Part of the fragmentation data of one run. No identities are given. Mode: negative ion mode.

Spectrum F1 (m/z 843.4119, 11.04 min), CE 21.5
STRONG [over 50%] | 843.4119
MEDIUM [10 to 50%] | 825.4084
WEAK [up to 10%] | 137.1667, 201.1786, 236.9247, 252.9205, 807.3940

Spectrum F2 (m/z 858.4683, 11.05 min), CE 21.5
STRONG [over 50%] | 115.9193, 144.9223
MEDIUM [10 to 50%] | 71.0516, 100.9323
WEAK [up to 10%] | 71.0475, 71.0549, 237.9998, 238.0241, 284.0313, 382.1050, 397.2655, 540.7567, 576.0684, 855.5919

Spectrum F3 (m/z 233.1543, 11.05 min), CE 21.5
STRONG [over 50%] | 233.1542
WEAK [up to 10%] | 53.9732, 60.0172, 62.0921, 188.9409, 192.9431, 214.8887, 219.1701, 223.2506

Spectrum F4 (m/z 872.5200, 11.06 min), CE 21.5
STRONG [over 50%] | 158.9744
MEDIUM [10 to 50%] | 100.9321, 115.9193

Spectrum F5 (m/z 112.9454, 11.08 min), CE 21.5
STRONG [over 50%] | 68.9942

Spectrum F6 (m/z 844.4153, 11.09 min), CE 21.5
STRONG [over 50%] | 844.4144
MEDIUM [10 to 50%] | 826.4005
WEAK [up to 10%] | 195.2331, 240.8336, 252.7446, 771.8566, 808.3915

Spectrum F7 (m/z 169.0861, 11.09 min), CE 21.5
STRONG [over 50%] | 125.0958
MEDIUM [10 to 50%] | 169.0857
WEAK [up to 10%] | 71.0485, 125.0591

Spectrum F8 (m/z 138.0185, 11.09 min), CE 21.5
STRONG [over 50%] | 138.0184
WEAK [up to 10%] | 55.9217, 71.0732, 108.0206

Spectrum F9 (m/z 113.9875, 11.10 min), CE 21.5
STRONG [over 50%] | 68.9942, 69.9976
MEDIUM [10 to 50%] | 97.9299, 113.9878
WEAK [up to 10%] | 78.9848, 103.8729

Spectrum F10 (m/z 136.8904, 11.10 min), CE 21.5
STRONG [over 50%] | 136.8905
MEDIUM [10 to 50%] | 93.0330
WEAK [up to 10%] | 93.0440

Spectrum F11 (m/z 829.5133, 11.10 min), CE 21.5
STRONG [over 50%] | 829.5145
MEDIUM [10 to 50%] | 112.9844
WEAK [up to 10%] | 63.0860, 66.0917, 69.9409, 71.0496, 71.0534, 116.9271, 122.0134, 203.9845, 394.1873, 455.7155

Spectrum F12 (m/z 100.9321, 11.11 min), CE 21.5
STRONG [over 50%] | 100.9321
WEAK [up to 10%] | 53.0400, 83.9291

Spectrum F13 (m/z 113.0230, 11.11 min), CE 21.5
STRONG [over 50%] | 68.9942

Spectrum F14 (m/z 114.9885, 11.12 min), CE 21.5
STRONG [over 50%] | 99.9243
MEDIUM [10 to 50%] | 68.9943, 97.9299
WEAK [up to 10%] | 95.9846

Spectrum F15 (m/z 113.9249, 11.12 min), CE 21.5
STRONG [over 50%] | 113.9249
MEDIUM [10 to 50%] | 68.9942, 69.9976, 97.9299
WEAK [up to 10%] | 53.0664, 53.8930, 59.0488

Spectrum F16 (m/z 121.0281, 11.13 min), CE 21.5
STRONG [over 50%] | 121.0281
MEDIUM [10 to 50%] | 70.0581
WEAK [up to 10%] | 79.5827

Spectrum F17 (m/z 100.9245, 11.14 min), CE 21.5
STRONG [over 50%] | 100.9246
WEAK [up to 10%] | 83.9293

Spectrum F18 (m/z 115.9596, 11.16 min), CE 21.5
STRONG [over 50%] | 99.9243
WEAK [up to 10%] | 71.0465, 71.0507, 115.9587

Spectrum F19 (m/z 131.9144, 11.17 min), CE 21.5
STRONG [over 50%] | 115.9193
MEDIUM [10 to 50%] | 99.9243
WEAK [up to 10%] | 100.9322

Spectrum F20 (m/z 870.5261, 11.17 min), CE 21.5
STRONG [over 50%] | 156.9799
MEDIUM [10 to 50%] | 98.9377, 113.9248
WEAK [up to 10%] | 115.9192, 158.9745

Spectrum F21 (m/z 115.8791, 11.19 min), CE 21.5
STRONG [over 50%] | 99.9243
WEAK [up to 10%] | 71.0466, 71.0507, 115.8809

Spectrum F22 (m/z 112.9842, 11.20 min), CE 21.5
STRONG [over 50%] | 68.9942
MEDIUM [10 to 50%] | 112.9842

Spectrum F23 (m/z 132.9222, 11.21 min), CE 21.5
STRONG [over 50%] | 115.9193
MEDIUM [10 to 50%] | 132.9222
WEAK [up to 10%] | 100.9321, 116.9195

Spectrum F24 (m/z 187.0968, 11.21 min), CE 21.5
STRONG [over 50%] | 187.0968
MEDIUM [10 to 50%] | 69.9196, 69.9239, 125.0958, 159.8931
WEAK [up to 10%] | 67.9235, 71.0569, 99.9243, 113.9247, 115.8562, 143.8973, 158.8918

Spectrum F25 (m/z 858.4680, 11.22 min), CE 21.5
STRONG [over 50%] | 115.9193, 144.9223
MEDIUM [10 to 50%] | 100.9322
WEAK [up to 10%] | 112.9837, 155.1563, 219.2489, 802.4486

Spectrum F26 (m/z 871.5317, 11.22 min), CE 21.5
STRONG [over 50%] | 156.9799, 158.9744
MEDIUM [10 to 50%] | 100.9321, 113.9249, 115.9193, 871.5353
WEAK [up to 10%] | 98.9375, 157.9835, 159.8929

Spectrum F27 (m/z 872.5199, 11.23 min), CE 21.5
STRONG [over 50%] | 158.9744
MEDIUM [10 to 50%] | 100.9321, 115.9193

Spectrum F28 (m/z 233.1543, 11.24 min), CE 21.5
STRONG [over 50%] | 233.1543
WEAK [up to 10%] | 188.9413, 205.0323, 218.9905

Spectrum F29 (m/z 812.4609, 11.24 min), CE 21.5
STRONG [over 50%] | 98.9475, 776.4432, 812.4592
MEDIUM [10 to 50%] | 71.0452, 71.0511, 71.0544, 116.9272, 616.4035, 752.5212
WEAK [up to 10%] | 92.0536, 183.0139, 204.1531, 277.2161, 415.3550

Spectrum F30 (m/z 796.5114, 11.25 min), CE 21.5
STRONG [over 50%] | 279.2330, 796.5144
WEAK [up to 10%] | 56.9181, 71.0464, 71.0516, 71.0548, 83.9208, 253.2182, 277.2176, 284.0911, 307.1168, 330.7626, 534.2811, 585.5923

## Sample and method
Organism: Solanum lycopersicum
Acquired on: Thermo Q Exactive Plus Orbitrap
Treatment: control (no waterlogging)
Strain: Moneymaker
Method: C30 reversed phase, negative mode
Material: roots
Extract: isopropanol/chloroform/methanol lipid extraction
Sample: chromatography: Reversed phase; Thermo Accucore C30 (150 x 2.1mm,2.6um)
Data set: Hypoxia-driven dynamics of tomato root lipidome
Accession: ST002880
